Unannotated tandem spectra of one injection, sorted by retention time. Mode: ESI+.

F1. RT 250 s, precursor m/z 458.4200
mz,intensity
81.0713,2
88.0759,8
88.1133,100
155.0258,3
156.0317,2
161.1308,2
167.1055,3
173.0385,4
174.0527,3
281.2604,3
282.2556,6
285.1652,5
357.2782,6
398.2985,30
416.3545,5
423.3589,9
423.3879,9
441.3077,11
441.3552,4
441.3922,6
458.4144,77

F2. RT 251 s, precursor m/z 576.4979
mz,intensity
81.0713,2
95.0867,2
137.1302,2
173.1315,3
209.1503,2
261.2211,4
279.2316,74
375.3253,5
389.3420,2
439.4469,2
447.3486,7
475.3738,2
523.4442,6
531.2808,2
541.4569,14
559.4689,100
576.4941,100

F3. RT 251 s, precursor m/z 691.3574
mz,intensity
59.0610,4
184.0710,3
301.0746,11
348.9876,2
413.2641,37
509.2481,11
674.4203,13
691.3522,100

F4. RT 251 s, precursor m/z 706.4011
mz,intensity
88.0745,1
88.1131,20
184.0734,1
521.3007,1
621.3928,2
646.1697,1
689.5115,2
706.4005,100

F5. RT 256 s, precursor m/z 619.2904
mz,intensity
117.0081,2
229.1018,1
305.0971,1
321.2405,1
339.2491,1
361.1510,2
417.2107,2
473.2726,1
507.1774,1
533.2205,1
559.3197,1
563.2332,4
589.2805,13
617.3311,1
619.2904,100

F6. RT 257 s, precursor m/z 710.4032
mz,intensity
100.1108,5
119.0843,12
133.0650,7
235.1486,4
237.1618,10
279.1213,3
307.1194,6
395.1895,4
411.1795,8
414.2698,3
429.1916,5
441.1889,7
531.2701,12
545.2403,4
545.2623,5
611.4245,10
625.4145,5
665.3478,37
666.4096,2
693.3507,3
693.4119,2
710.4036,100

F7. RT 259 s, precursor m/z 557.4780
mz,intensity
59.0649,5
102.1276,5
133.0792,25
134.0906,9
167.0807,15
167.1054,8
167.1282,6
177.1085,10
221.1301,18
371.2216,31
371.2354,14
372.2324,100
377.2718,14
407.2549,6
413.2610,10
413.2774,15
414.2687,6
437.4343,49
539.4661,14
540.2740,9
540.3009,17
540.4208,28

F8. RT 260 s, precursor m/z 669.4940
mz,intensity
59.0632,1
279.0927,1
413.2682,1
419.2270,1
486.4255,11
584.4531,1
606.4534,1
610.4179,20
652.5292,1
669.4884,100

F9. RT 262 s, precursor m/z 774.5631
mz,intensity
184.0726,19
756.5498,65
774.5588,100

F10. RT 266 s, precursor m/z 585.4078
mz,intensity
59.0628,1
89.0606,1
119.0869,1
133.0653,1
159.1153,1
177.0895,13
178.0923,5
184.0691,1
203.0515,1
295.2117,1
305.2660,1
333.2646,1
371.2078,4
372.2038,2
483.3616,1
498.2858,2
505.3648,1
567.4220,1
568.4088,1
570.3908,1
583.5888,1
585.4095,100

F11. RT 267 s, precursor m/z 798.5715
mz,intensity
149.0224,15
167.0332,5
184.0731,16
261.1483,3
279.1591,8
391.2832,74
408.3103,3
780.5489,67
798.5604,100

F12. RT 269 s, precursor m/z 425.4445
mz,intensity
88.0760,13
88.1134,100
102.1289,2
408.3503,2
425.4446,30

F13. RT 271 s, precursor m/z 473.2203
mz,intensity
117.0095,2
147.0204,13
147.1165,4
165.0305,5
210.9907,4
229.0022,5
305.0341,6
361.0958,13
417.1582,100
473.2209,47

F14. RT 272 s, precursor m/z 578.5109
mz,intensity
245.2284,2
263.2365,3
279.2298,3
465.0507,2
481.0725,6
522.0978,7
525.4694,8
534.4359,4
543.4733,23
561.3766,2
561.4844,100
578.5128,44

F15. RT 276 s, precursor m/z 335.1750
mz,intensity
57.0750,9
84.0829,5
98.0652,1
149.0063,4
149.0257,20
159.0819,3
205.0368,1
213.1664,3
215.1386,7
223.0447,5
236.1380,2
248.1417,2
252.1351,5
256.1785,2
256.9675,2
271.1925,5
271.2098,32
279.1063,5
279.1225,10
281.1324,5
283.1446,9
335.1750,100

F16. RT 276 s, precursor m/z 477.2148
mz,intensity
193.0420,2
213.1626,3
215.1427,8
223.0515,15
243.1730,4
271.2054,15
279.1132,26
305.0330,13
335.1759,51
361.0956,36
417.1585,100
477.2199,7

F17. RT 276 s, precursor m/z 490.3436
mz,intensity
83.0864,4
100.1133,43
249.0667,3
305.1292,8
361.1934,41
391.2730,3
417.2564,30
473.3151,100

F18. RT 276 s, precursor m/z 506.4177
mz,intensity
88.0795,4
88.1118,100
377.0860,9
377.1940,3
423.2388,2
433.1321,4
433.1516,6
488.3431,3
489.2111,9
489.3152,7
506.4211,75

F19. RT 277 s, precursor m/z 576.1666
mz,intensity
279.2280,5
279.2419,3
291.2288,6
315.0708,12
463.0530,19
479.0774,90
503.2880,8
520.1065,83
523.4432,9
541.4590,14
559.4652,100
576.1696,82

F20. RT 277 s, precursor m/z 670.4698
mz,intensity
239.2398,8
385.3001,7
387.1870,5
414.3065,12
513.1884,17
533.4817,6
569.2524,18
588.4055,9
624.3249,17
625.3226,100
628.3349,13
629.3145,44
653.2585,3
653.2737,10
653.3712,10
661.7659,13
670.4648,80

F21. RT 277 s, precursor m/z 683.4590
mz,intensity
336.1788,3
454.1244,3
455.1264,3
500.4405,3
509.1826,3
510.1874,12
511.1898,17
566.2470,6
567.2520,16
621.3109,4
622.3114,20
623.3153,100
624.4365,5

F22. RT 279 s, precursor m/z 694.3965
mz,intensity
74.0980,12
184.0728,1
509.1779,1
579.5339,15
621.3088,6
694.3950,100

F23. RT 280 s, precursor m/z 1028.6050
mz,intensity
391.2849,2
509.1857,4
565.2470,7
621.3080,100
638.3350,39
1028.6097,13

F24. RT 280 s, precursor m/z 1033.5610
mz,intensity
413.2651,36
621.3118,2
643.2906,78
1033.5675,100

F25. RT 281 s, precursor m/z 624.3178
mz,intensity
216.1479,1
223.0519,2
224.0550,2
225.0576,2
272.2099,2
273.2113,1
279.1154,1
280.1188,2
281.1197,2
282.1249,1
336.1804,2
337.1805,2
338.1862,1
454.1278,2
455.1280,4
456.1276,4
510.1870,3
511.1875,13
512.1917,18
567.2513,5
568.2529,17
624.3178,100

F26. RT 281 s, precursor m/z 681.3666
mz,intensity
215.1434,3
223.0521,6
271.2059,8
279.1146,9
335.1776,15
397.0595,2
453.1225,14
509.1837,45
565.2460,47
619.3221,2
621.3068,100
622.3187,4
681.3705,13

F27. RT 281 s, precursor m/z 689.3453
mz,intensity
69.0466,12
184.0723,9
509.1814,6
565.2413,2
565.2672,2
591.4965,6
621.3205,5
627.3032,2
628.2775,2
628.3253,21
629.3230,79
648.2969,5
689.3434,100

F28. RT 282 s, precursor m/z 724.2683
mz,intensity
102.1290,40
103.1319,15
184.0731,3
510.1870,4
511.1901,4
565.2444,3
567.2546,3
621.3107,9
622.3162,20
623.3126,56
667.1937,3
683.2290,100
722.1164,3

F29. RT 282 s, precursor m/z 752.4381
mz,intensity
86.0974,2
115.0862,2
132.1150,5
132.1381,64
184.0726,3
621.3061,3
752.4337,100

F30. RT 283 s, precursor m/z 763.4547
mz,intensity
142.1368,2
143.1180,42
143.1545,100
184.0750,2
621.3041,8
643.2852,6
703.2951,29

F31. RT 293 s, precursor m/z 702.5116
mz,intensity
184.0727,19
185.0732,1
371.1036,1
429.0857,1
503.2892,1
642.3215,1
642.4360,1
643.2879,8
644.2946,25
666.5734,1
685.2164,1
700.2810,1
702.5038,100

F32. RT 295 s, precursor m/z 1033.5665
mz,intensity
413.2658,34
643.2900,58
1033.5625,100

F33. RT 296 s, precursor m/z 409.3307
mz,intensity
57.0716,3
71.0878,5
113.1332,4
149.0233,100
150.0267,47
151.0742,3
167.0342,15
168.0370,8
179.1085,2
262.1561,2
279.1614,12
280.1624,9
391.3106,2
392.2912,69
409.3311,21

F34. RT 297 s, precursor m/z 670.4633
mz,intensity
105.0716,2
119.0852,5
129.0593,2
133.0999,2
231.2063,1
239.2399,1
373.3468,2
385.2791,1
385.3003,5
501.3676,2
505.3477,3
505.3695,2
519.3467,2
519.3727,5
519.3925,3
533.5022,1
625.3077,3
625.4027,18
635.4941,1
653.3916,3
653.4542,26
670.4666,100

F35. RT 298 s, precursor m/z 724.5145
mz,intensity
88.1147,2
100.1148,3
102.1269,6
103.1299,2
184.0770,1
541.4175,1
541.4871,1
620.3907,1
623.3277,2
625.4057,4
625.4418,2
639.4282,2
644.4668,2
664.3875,1
665.4611,2
665.4921,2
683.2316,28
707.3556,3
707.3940,2
707.4220,2
707.5104,2
724.5242,100

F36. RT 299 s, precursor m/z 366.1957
mz,intensity
88.1142,23
181.0638,5
197.1230,2
201.0468,16
205.0947,2
223.1068,10
237.1817,2
238.1440,2
264.1718,3
265.1463,5
279.0920,100
281.1943,4
282.1823,9
283.1477,5
283.2094,3
314.9199,4
331.2615,4

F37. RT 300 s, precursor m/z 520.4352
mz,intensity
88.0784,4
88.1133,56
100.1145,1
102.1243,3
184.0717,2
386.3037,2
502.3616,5
503.3143,1
520.4352,100

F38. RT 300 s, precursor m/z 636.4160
mz,intensity
88.1135,4
185.0851,2
225.0269,3
253.1887,3
257.1868,4
257.1988,6
281.0940,5
303.1512,4
451.0998,2
477.1659,2
507.1490,3
524.2081,4
563.2324,19
580.2448,2
619.2929,100
619.4083,3
636.4131,18

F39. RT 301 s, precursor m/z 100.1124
mz,intensity
53.0440,3
55.0573,100
58.0681,3
83.0872,77
100.1144,87

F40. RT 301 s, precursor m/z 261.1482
mz,intensity
83.0009,2
98.9748,100
99.9821,43
140.0023,30
141.0057,14
158.9920,6
159.0022,9
159.0334,20
160.0351,36
174.1141,15
177.0803,6
191.1812,13

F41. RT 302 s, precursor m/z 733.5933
mz,intensity
184.0729,28
675.5399,100
733.5937,17

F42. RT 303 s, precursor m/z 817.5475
mz,intensity
163.1121,5
179.1070,1
184.0725,2
219.1729,12
364.1866,3
444.2147,1
470.2277,6
475.2572,3
503.2909,6
526.2894,5
576.2683,11
632.3307,21
688.3907,60
697.5253,2
713.4818,9
744.4521,17
757.5299,5
759.5793,3
800.5200,10
817.5435,100

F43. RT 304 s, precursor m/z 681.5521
mz,intensity
468.4719,2
474.4615,1
492.4725,1
498.4825,13
509.1856,1
565.2416,2
621.3066,9
622.4750,31
639.3212,2
681.5495,100

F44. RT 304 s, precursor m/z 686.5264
mz,intensity
184.0715,35
492.4678,2
514.4554,20
638.4332,11
638.4550,21
645.2986,3
656.9883,2
657.5345,2
675.5413,100
676.5247,3
676.5526,3
686.5271,32

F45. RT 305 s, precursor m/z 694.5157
mz,intensity
74.1010,1
236.2412,1
253.2547,1
280.2646,1
346.0089,1
407.2613,1
448.7815,2
474.4650,7
492.4741,7
579.5316,28
624.4286,1
628.3967,1
654.4200,3
664.9822,7
665.4766,1
675.5204,1
677.5174,1
692.2144,1
692.2905,1
694.5160,100

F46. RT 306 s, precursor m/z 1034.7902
mz,intensity
514.4587,4
638.4469,18
697.5220,100
698.5205,6
1034.7859,60

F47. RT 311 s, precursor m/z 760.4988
mz,intensity
184.0734,24
185.0767,4
701.5564,9
702.5612,100

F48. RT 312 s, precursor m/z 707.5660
mz,intensity
184.0712,1
494.4894,2
500.4803,1
518.4922,1
524.4995,12
648.4891,26
707.5640,100

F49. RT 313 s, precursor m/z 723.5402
mz,intensity
146.9810,1
500.4806,1
540.4721,21
664.4636,36
721.2275,1
723.5357,100

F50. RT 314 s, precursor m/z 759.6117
mz,intensity
184.0729,25
701.5556,100
759.6057,18

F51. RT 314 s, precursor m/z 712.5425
mz,intensity
184.0722,31
500.4833,3
518.4927,3
540.4752,19
664.4656,30
665.4775,2
701.5554,100
702.5591,7
712.5410,36

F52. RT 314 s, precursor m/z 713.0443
mz,intensity
146.9819,2
184.0728,69
185.0774,5
500.4827,4
518.4778,3
519.4911,5
540.4757,29
541.4758,19
664.4681,42
665.4540,12
665.4780,17
666.4628,2
683.5137,2
700.2953,2
701.5591,100
702.5584,90
703.5599,2
713.0452,57

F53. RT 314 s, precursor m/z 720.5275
mz,intensity
100.1133,1
184.0721,4
185.0771,1
280.2605,1
461.7933,2
500.4814,6
518.4902,5
519.5076,1
621.3436,20
650.4233,1
680.4346,1
691.0018,5
691.5026,1
720.5320,100

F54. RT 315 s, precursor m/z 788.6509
mz,intensity
184.0727,22
701.5576,100

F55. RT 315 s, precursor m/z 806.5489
mz,intensity
184.0735,20
537.3463,2
550.3481,2
606.4114,1
621.4421,1
650.4427,1
660.4601,3
661.4653,41
662.4721,2
665.4789,2
690.4593,2
706.4681,2
723.5447,1
724.5477,6
748.5482,4
760.5516,3
806.5536,100

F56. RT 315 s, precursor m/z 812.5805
mz,intensity
184.0717,13
723.5349,2
752.1416,2
754.5341,100
812.5909,35

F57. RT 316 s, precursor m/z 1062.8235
mz,intensity
184.0741,7
540.4540,3
575.4953,2
664.4348,3
664.4749,8
665.4620,2
699.5470,8
700.5665,5
701.5576,62
723.5405,58
724.5380,3
724.5669,3
725.5189,2
725.5540,2
1042.3665,1
1062.8135,100

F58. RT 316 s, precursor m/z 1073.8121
mz,intensity
540.4717,5
664.4683,12
723.5389,100
724.5392,11
1073.8136,64

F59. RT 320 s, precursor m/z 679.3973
mz,intensity
59.0633,5
184.0733,10
185.0766,3
186.0771,1
621.3460,5
677.2163,1
679.3909,100

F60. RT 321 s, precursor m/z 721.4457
mz,intensity
100.1139,2
101.1082,3
119.0860,1
184.0734,6
618.4190,1
621.3461,9
622.3493,49
653.4382,5
721.4487,100

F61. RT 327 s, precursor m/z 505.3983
mz,intensity
59.0634,44
149.0227,2
422.2363,1
503.8073,2
505.4016,100

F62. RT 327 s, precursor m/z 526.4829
mz,intensity
83.0912,2
85.0369,2
88.1143,1
100.1126,13
133.0852,2
207.1226,2
253.1244,1
341.1827,4
431.4125,1
491.4029,2
491.4842,3
509.4048,1
526.4799,100

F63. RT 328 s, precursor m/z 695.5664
mz,intensity
408.2590,1
482.4956,2
506.4706,1
512.4998,9
580.5388,27
636.4911,20
650.3315,1
695.5607,100

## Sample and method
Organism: Homo sapiens
Study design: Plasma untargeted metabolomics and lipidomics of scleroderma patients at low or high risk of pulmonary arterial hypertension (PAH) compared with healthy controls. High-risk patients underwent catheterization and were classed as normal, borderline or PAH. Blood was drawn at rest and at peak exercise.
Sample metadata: method: reversed-phase LC-MS, positive mode, QTOF; treatment: rest; clinical group: scleroderma, low risk of PAH; material: plasma
Dataset: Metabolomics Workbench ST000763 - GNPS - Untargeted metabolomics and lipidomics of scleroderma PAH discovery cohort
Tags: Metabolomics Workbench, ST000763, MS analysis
